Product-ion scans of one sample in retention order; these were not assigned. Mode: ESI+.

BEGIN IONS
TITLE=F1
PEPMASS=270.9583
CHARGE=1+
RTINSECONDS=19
80.948 100
82.945 21
104.993 3
135.003 26
213.000 16
234.982 26
END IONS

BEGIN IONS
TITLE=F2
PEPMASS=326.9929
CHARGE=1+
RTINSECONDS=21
52.076 4
62.982 5
64.978 16
80.948 100
82.945 63
96.922 12
99.135 5
135.003 63
136.076 7
149.019 6
158.964 47
162.951 4
176.066 42
191.041 59
191.077 18
196.021 7
203.053 13
212.975 6
213.000 22
214.007 6
232.980 4
234.982 6
280.118 6
308.113 6
325.086 5
END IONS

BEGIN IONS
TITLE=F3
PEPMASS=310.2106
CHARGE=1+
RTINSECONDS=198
85.029 28
250.178 100
251.182 16
END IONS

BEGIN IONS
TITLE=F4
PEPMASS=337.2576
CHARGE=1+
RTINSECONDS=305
51.082 4
80.948 14
83.022 10
89.060 8
91.890 8
109.101 6
277.226 9
337.258 100
END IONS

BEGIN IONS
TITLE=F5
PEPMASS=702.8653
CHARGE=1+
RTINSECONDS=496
56.942 3
68.006 4
69.045 3
76.893 4
77.081 4
90.977 51
117.146 5
119.890 4
158.964 59
179.956 4
203.839 4
226.952 100
227.954 5
247.854 4
254.945 5
273.298 4
294.939 5
295.173 5
326.203 4
362.927 7
END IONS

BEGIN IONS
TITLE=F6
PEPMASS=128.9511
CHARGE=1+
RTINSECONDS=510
77.999 11
86.007 6
87.004 100
96.009 10
111.969 5
113.964 68
END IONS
